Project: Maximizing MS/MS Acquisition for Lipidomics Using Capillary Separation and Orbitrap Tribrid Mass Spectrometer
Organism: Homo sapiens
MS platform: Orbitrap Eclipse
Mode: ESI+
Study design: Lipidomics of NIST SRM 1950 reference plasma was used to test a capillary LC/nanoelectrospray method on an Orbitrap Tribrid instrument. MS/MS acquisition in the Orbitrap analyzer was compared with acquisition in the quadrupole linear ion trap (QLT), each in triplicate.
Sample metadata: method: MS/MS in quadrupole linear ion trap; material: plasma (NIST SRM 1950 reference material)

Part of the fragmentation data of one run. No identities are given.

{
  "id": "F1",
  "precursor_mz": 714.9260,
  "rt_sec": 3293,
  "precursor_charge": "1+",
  "productMz": [509.974, 425.838, 383.785, 467.867, 577.982, 605.014, 440.790, 355.814, 591.047, 513.947],
  "intensity": [9999, 8695, 7817, 7074, 6948, 5375, 4184, 4121, 3105, 2900]
}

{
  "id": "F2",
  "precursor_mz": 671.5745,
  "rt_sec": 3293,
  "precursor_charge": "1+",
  "productMz": [671.573, 520.634, 303.207, 356.087, 635.526, 653.875, 143.060, 285.224, 294.254, 408.752],
  "intensity": [9999, 1164, 1047, 821, 741, 682, 592, 578, 574, 543]
}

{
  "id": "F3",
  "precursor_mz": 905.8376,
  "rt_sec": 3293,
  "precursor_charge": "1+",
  "productMz": [606.588, 605.416, 355.052, 604.482, 238.978, 603.754, 298.894, 429.362, 669.401, 294.965],
  "intensity": [9999, 4126, 3982, 3855, 3315, 3215, 2145, 2101, 1681, 1526]
}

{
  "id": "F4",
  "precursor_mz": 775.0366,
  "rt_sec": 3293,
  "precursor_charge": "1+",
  "productMz": [513.837, 509.753, 510.057, 541.898, 467.847, 425.777, 315.321, 715.052, 578.024, 605.098],
  "intensity": [9999, 8691, 8676, 8437, 8417, 7992, 7319, 7299, 7065, 5161]
}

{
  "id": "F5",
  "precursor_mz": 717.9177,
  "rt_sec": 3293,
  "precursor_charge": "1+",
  "productMz": [512.988, 580.871, 386.856, 523.893, 428.773, 470.922, 495.860, 608.067, 400.859, 544.835],
  "intensity": [9999, 9330, 7934, 7807, 6850, 6786, 5712, 5268, 4211, 4148]
}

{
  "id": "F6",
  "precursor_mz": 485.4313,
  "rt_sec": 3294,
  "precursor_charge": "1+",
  "productMz": [59.011, 102.121, 357.712, 374.051, 103.021, 85.044, 401.817, 467.382, 100.997, 184.214],
  "intensity": [9999, 6327, 1964, 1102, 1053, 749, 736, 719, 657, 643]
}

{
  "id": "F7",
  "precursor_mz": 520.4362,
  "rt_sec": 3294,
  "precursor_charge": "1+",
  "productMz": [102.119, 88.050, 183.850, 104.091, 184.158, 298.913, 133.120, 502.297, 265.052, 85.051],
  "intensity": [9999, 2059, 1694, 1252, 1076, 922, 580, 542, 509, 458]
}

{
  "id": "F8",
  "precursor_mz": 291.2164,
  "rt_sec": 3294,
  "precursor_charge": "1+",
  "productMz": [121.037, 197.099, 105.024, 58.958, 178.958, 273.116, 123.042, 95.047, 81.051, 83.002],
  "intensity": [9999, 3848, 3299, 3119, 3088, 1634, 1438, 1247, 1020, 1020]
}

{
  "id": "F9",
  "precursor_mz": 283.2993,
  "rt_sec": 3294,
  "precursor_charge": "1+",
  "productMz": [142.060, 88.078, 54.941],
  "intensity": [9999, 3701, 1015]
}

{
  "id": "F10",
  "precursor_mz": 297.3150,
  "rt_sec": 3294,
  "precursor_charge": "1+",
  "productMz": [227.004, 225.034, 54.916, 57.036, 225.984, 73.041, 91.026, 283.021, 81.073, 229.006],
  "intensity": [9999, 4963, 4470, 3982, 3098, 2895, 2815, 2436, 2261, 1836]
}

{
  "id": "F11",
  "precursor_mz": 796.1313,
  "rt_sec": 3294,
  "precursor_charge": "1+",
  "productMz": [102.140, 103.009, 555.096, 587.964, 527.698, 184.126, 86.073, 385.204, 401.736],
  "intensity": [9999, 1826, 1231, 596, 566, 491, 413, 410, 410]
}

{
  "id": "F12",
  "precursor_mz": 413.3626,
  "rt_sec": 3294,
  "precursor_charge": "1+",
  "productMz": [357.379, 56.982, 111.005, 357.797, 59.014, 355.871, 356.367, 188.965, 267.268, 312.249],
  "intensity": [9999, 8166, 7508, 5904, 5225, 3710, 3532, 3472, 3170, 3039]
}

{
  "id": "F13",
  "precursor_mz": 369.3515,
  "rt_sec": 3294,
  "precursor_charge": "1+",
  "productMz": [129.062, 111.024, 285.037, 101.003, 357.789, 147.027, 91.093, 73.001, 71.016, 355.189],
  "intensity": [9999, 7787, 5927, 4897, 4777, 4594, 3501, 3088, 2038, 1878]
}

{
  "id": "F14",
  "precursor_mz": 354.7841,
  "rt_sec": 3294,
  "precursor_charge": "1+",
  "productMz": [284.925, 91.061, 73.027, 268.974, 74.958],
  "intensity": [9999, 6600, 6422, 1500, 619]
}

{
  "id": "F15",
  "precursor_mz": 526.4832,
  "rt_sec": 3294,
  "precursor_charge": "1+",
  "productMz": [100.089, 400.803, 327.220, 133.055, 400.469, 399.897, 442.657, 484.865, 372.828, 89.052],
  "intensity": [9999, 2719, 2365, 2276, 1806, 1620, 1528, 1334, 1332, 1310]
}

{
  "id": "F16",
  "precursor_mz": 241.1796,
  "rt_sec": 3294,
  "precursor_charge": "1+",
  "productMz": [57.032, 223.122, 83.040, 69.026, 54.941, 70.974, 97.059, 105.019, 95.044, 157.033],
  "intensity": [9999, 8107, 7019, 6742, 5687, 4070, 4026, 3866, 3050, 3007]
}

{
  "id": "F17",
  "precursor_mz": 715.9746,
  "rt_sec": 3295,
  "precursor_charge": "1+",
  "productMz": [426.834, 510.886, 384.735, 468.882, 578.960, 514.770, 356.778, 606.024, 542.964, 399.736],
  "intensity": [9999, 8944, 8114, 5942, 5493, 4602, 3877, 3828, 3484, 3078]
}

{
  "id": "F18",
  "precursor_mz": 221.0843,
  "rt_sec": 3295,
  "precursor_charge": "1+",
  "productMz": [148.984, 90.971, 73.104, 75.021, 93.088, 177.062, 208.938, 94.980, 68.984, 56.959],
  "intensity": [9999, 1965, 1959, 958, 834, 727, 660, 575, 498, 468]
}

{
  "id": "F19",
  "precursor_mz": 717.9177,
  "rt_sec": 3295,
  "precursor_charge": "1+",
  "productMz": [471.800, 524.888, 513.953, 581.833, 429.850, 184.007, 486.898, 539.073, 552.969, 427.834],
  "intensity": [9999, 7812, 7651, 6469, 5732, 5165, 4804, 4746, 4699, 4665]
}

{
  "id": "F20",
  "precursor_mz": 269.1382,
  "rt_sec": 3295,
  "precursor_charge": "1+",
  "productMz": [99.026, 158.125, 54.942, 100.072, 57.064, 71.072, 81.007, 69.898, 127.087, 214.065],
  "intensity": [9999, 5585, 5073, 4970, 4414, 1997, 1886, 1532, 1388, 1388]
}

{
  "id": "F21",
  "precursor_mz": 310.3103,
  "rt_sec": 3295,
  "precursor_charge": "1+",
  "productMz": [101.031, 59.009, 56.992, 97.131, 265.125, 69.041, 123.026, 83.009, 95.103, 275.141],
  "intensity": [9999, 4294, 2529, 2365, 2292, 1830, 1229, 1213, 1098, 1097]
}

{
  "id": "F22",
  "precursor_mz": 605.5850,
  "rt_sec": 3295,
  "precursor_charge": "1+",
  "productMz": [346.305, 570.522, 299.247, 521.869, 457.718, 416.021, 121.101, 563.925, 541.963, 265.186],
  "intensity": [9999, 7666, 7158, 4435, 2914, 2814, 2760, 2739, 2552, 2334]
}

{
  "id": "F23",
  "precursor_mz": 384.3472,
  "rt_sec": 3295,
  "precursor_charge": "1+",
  "productMz": [356.759, 58.924, 57.002, 117.116, 102.050],
  "intensity": [9999, 1806, 1061, 661, 641]
}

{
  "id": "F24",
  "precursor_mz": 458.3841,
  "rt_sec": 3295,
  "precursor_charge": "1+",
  "productMz": [127.110, 203.136, 74.073, 308.148, 181.085, 101.967, 315.183, 358.655, 185.020, 199.173],
  "intensity": [9999, 8852, 8481, 5512, 5502, 4467, 2666, 2512, 2010, 1865]
}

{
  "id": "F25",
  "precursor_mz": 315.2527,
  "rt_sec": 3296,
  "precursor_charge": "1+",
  "productMz": [139.097, 203.081, 54.902, 121.155, 81.000, 225.969, 91.052, 149.058, 57.011, 71.073],
  "intensity": [9999, 7875, 7367, 6440, 5580, 5488, 5190, 4980, 3825, 2946]
}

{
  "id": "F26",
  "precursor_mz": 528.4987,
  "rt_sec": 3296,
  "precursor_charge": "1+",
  "productMz": [102.135, 184.057, 104.097],
  "intensity": [9999, 1763, 1328]
}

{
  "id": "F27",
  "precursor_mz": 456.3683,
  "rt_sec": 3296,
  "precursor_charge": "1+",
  "productMz": [74.074, 356.812, 84.994, 271.325, 400.683, 56.979, 414.893, 177.006, 232.147, 116.900],
  "intensity": [9999, 4338, 2666, 2140, 1649, 1479, 1293, 1238, 1130, 1051]
}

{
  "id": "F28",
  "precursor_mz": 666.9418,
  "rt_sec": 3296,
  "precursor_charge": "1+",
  "productMz": [369.363, 500.817, 458.758, 416.756, 542.921, 473.710, 147.060, 624.733, 431.680, 516.017],
  "intensity": [9999, 3112, 2485, 2134, 2004, 1384, 1291, 1204, 1183, 1158]
}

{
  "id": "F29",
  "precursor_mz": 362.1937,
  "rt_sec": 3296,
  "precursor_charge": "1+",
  "productMz": [88.063, 319.908, 334.299, 74.001, 345.073, 316.066, 344.098, 102.117, 162.995, 148.978],
  "intensity": [9999, 5840, 5601, 4556, 4185, 3716, 3654, 3609, 2592, 2445]
}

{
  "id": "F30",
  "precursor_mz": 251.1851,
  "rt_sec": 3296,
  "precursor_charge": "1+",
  "productMz": [58.956, 235.194, 234.199, 57.000, 196.079, 101.086, 102.039, 223.997, 148.993, 150.022],
  "intensity": [9999, 5092, 3869, 3481, 3427, 3242, 2617, 2394, 2276, 2132]
}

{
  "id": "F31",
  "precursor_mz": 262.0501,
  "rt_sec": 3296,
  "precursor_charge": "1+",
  "productMz": [177.922, 99.022, 159.109, 115.009, 173.864, 219.868, 160.140, 170.014, 189.927, 132.037],
  "intensity": [9999, 4144, 2018, 1891, 1734, 1364, 1265, 1161, 1157, 1089]
}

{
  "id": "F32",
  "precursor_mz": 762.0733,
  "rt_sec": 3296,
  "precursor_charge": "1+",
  "productMz": [102.062, 619.840, 585.606, 400.699, 356.656, 429.733, 560.843, 577.517, 622.098, 87.886],
  "intensity": [9999, 2101, 1110, 1044, 962, 881, 799, 797, 779, 754]
}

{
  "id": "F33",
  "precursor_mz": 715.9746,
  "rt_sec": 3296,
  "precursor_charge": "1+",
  "productMz": [470.938, 512.822, 523.843, 428.716, 565.964, 386.818, 581.010, 607.934, 384.787, 400.800],
  "intensity": [9999, 9296, 7807, 7743, 6928, 6425, 6420, 5971, 4462, 4345]
}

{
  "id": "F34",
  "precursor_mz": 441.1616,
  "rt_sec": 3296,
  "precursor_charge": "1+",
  "productMz": [371.717, 99.038, 102.047, 357.731, 353.017, 100.060, 399.990, 116.941, 358.152, 58.921],
  "intensity": [9999, 7118, 4204, 4162, 3203, 2228, 2057, 1935, 1732, 1715]
}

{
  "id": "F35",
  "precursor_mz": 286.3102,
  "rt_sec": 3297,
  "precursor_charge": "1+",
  "productMz": [56.969, 71.086, 97.128, 243.942, 124.975, 68.944, 123.004, 269.151, 86.077, 98.986],
  "intensity": [9999, 2971, 2849, 2464, 2409, 2401, 2097, 1929, 1822, 1822]
}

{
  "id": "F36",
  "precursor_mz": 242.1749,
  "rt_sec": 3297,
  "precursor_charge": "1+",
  "productMz": [56.971, 169.046, 140.060, 200.073, 94.967, 197.068, 169.944, 86.106, 54.943, 188.069],
  "intensity": [9999, 8914, 8558, 7616, 5835, 5792, 5622, 5558, 4896, 4853]
}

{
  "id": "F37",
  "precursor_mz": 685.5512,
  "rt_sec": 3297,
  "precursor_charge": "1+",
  "productMz": [570.696, 360.029, 356.183, 430.051, 358.910, 298.933, 359.214, 429.003, 355.828, 224.876],
  "intensity": [9999, 2308, 2220, 2198, 1797, 1416, 1210, 1140, 1052, 928]
}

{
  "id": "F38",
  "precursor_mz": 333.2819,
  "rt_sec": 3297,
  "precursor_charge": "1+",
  "productMz": [197.106, 149.062, 315.193, 163.026, 109.105, 231.034, 291.277, 96.973, 98.926, 118.969],
  "intensity": [9999, 2556, 2460, 2184, 2101, 2047, 2035, 2012, 1773, 1708]
}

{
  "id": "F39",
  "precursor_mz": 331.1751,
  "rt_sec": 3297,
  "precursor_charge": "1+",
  "productMz": [98.977, 56.985, 228.989, 71.063, 271.118, 176.964, 95.126, 91.022, 313.264, 54.971],
  "intensity": [9999, 1833, 1738, 1362, 1355, 1119, 1058, 804, 667, 596]
}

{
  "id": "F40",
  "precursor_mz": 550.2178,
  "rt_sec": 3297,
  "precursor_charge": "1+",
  "productMz": [384.750, 426.781, 468.831, 356.943, 510.867, 383.716, 241.062],
  "intensity": [9999, 5678, 3610, 1661, 1241, 468, 428]
}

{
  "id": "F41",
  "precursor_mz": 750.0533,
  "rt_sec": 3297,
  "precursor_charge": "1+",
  "productMz": [88.054, 524.001, 630.976, 553.929, 89.105, 468.963, 621.915, 466.804, 382.731, 383.249],
  "intensity": [9999, 1765, 1764, 1759, 1571, 1561, 1551, 1304, 1092, 1085]
}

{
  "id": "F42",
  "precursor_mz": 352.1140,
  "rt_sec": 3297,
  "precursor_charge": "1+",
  "productMz": [98.939, 101.131, 54.941, 102.078, 74.016, 57.005, 80.995, 310.202, 270.213, 109.131],
  "intensity": [9999, 1170, 887, 870, 728, 655, 633, 489, 449, 438]
}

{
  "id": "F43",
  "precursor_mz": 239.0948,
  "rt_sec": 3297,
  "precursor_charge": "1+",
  "productMz": [222.118, 57.068, 184.037, 97.021, 142.171, 73.011, 92.055, 158.156, 125.036, 89.024],
  "intensity": [9999, 6108, 5649, 4585, 3921, 3415, 3249, 2785, 2685, 2600]
}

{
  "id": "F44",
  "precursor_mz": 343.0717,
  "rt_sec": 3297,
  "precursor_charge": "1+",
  "productMz": [163.088, 91.021, 254.962, 73.030, 105.066, 301.176, 283.042, 326.872, 75.003, 210.982],
  "intensity": [9999, 7348, 6860, 6747, 6552, 3054, 2756, 2580, 2193, 2071]
}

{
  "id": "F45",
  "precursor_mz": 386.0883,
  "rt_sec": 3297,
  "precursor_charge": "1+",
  "productMz": [357.695, 226.050, 225.030, 239.088, 239.951, 74.031, 222.194, 300.008, 91.110, 299.132],
  "intensity": [9999, 3391, 2846, 1597, 1363, 1324, 1306, 923, 843, 812]
}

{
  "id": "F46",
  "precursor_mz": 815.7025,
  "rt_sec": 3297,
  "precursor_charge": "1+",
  "productMz": [184.076, 185.062, 551.961, 85.957],
  "intensity": [9999, 2135, 601, 468]
}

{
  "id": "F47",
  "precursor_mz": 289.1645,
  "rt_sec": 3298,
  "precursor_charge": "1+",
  "productMz": [99.060, 229.086, 56.950, 121.018, 107.127, 109.107, 163.113, 271.112, 71.057, 149.046],
  "intensity": [9999, 4482, 4117, 3908, 3323, 3179, 3039, 2905, 2661, 2521]
}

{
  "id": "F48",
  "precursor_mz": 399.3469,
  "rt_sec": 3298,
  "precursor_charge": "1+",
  "productMz": [88.064, 372.790, 249.142, 358.840, 277.174, 267.262, 56.985, 357.014, 295.197, 165.130],
  "intensity": [9999, 5483, 5165, 4987, 4133, 3972, 3261, 3232, 2407, 1463]
}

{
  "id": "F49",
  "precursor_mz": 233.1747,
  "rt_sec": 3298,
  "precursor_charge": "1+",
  "productMz": [56.954, 176.948, 94.972, 177.998, 191.105, 215.004, 135.110, 107.112, 162.961, 59.009],
  "intensity": [9999, 5133, 4581, 4139, 3991, 3652, 3326, 3160, 3107, 2850]
}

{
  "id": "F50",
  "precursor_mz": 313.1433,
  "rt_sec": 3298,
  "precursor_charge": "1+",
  "productMz": [139.119, 203.133, 91.061, 149.093, 121.126, 54.902, 92.026, 56.947, 71.097, 81.036],
  "intensity": [9999, 9037, 6713, 5566, 5004, 3569, 3498, 3449, 3364, 3039]
}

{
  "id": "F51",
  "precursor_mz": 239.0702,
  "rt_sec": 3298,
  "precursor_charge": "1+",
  "productMz": [220.997, 91.069, 56.934, 102.040, 44.902, 88.986, 105.059, 72.971, 94.982, 81.071],
  "intensity": [9999, 9659, 7840, 7009, 5950, 5706, 5600, 5514, 2891, 2815]
}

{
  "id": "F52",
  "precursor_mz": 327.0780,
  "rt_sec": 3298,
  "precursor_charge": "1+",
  "productMz": [239.088, 221.060, 224.960, 99.023, 56.977, 73.052, 153.921, 90.938, 243.951, 227.156],
  "intensity": [9999, 9213, 4475, 2051, 1260, 1162, 635, 609, 565, 480]
}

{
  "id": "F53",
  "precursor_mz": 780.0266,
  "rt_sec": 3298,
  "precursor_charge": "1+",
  "productMz": [88.034, 582.914, 551.166, 550.819, 466.822, 546.847, 610.062, 514.878, 721.602, 184.067],
  "intensity": [9999, 7660, 5620, 4841, 3940, 3928, 3725, 3440, 3000, 2956]
}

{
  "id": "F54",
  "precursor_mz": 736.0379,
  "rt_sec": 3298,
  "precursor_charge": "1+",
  "productMz": [102.133, 551.926, 383.692, 657.932, 467.770, 88.084, 510.010, 583.836, 74.037, 618.832],
  "intensity": [9999, 4436, 3764, 3520, 3254, 3147, 1848, 1501, 1449, 1440]
}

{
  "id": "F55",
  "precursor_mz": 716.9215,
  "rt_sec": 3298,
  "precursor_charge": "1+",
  "productMz": [511.833, 427.781, 579.886, 469.965, 385.781, 607.023, 515.823, 543.945, 468.792, 399.715],
  "intensity": [9999, 7748, 7704, 7319, 6669, 5717, 5112, 3884, 3396, 3310]
}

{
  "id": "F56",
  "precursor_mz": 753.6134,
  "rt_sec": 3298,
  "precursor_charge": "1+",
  "productMz": [184.091, 185.040, 186.108, 86.062],
  "intensity": [9999, 3698, 1598, 735]
}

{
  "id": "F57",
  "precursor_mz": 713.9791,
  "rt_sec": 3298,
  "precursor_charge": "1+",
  "productMz": [508.928, 382.776, 466.848, 424.796, 577.024, 512.772, 589.990, 604.019, 540.856, 397.802],
  "intensity": [9999, 7748, 7704, 6879, 4431, 3947, 3862, 3752, 3457, 3144]
}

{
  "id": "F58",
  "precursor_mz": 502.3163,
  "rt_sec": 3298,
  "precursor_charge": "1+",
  "productMz": [74.076, 119.152, 308.070, 72.013, 75.060, 85.082, 484.368, 343.961, 160.017, 135.054],
  "intensity": [9999, 5025, 3378, 1922, 1620, 1580, 1499, 1405, 1397, 1348]
}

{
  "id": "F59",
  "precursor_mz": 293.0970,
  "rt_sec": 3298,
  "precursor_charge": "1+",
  "productMz": [100.972, 123.031, 148.973, 59.005, 108.866, 196.979, 71.067, 56.939, 251.040, 68.917],
  "intensity": [9999, 8407, 3142, 1467, 738, 687, 593, 589, 581, 572]
}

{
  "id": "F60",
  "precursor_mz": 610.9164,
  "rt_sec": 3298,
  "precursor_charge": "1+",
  "productMz": [355.991, 355.116, 510.972, 285.942, 300.091, 426.905, 239.063, 542.943, 384.726, 378.656],
  "intensity": [9999, 5444, 3474, 2854, 2783, 2484, 2254, 1898, 1793, 1772]
}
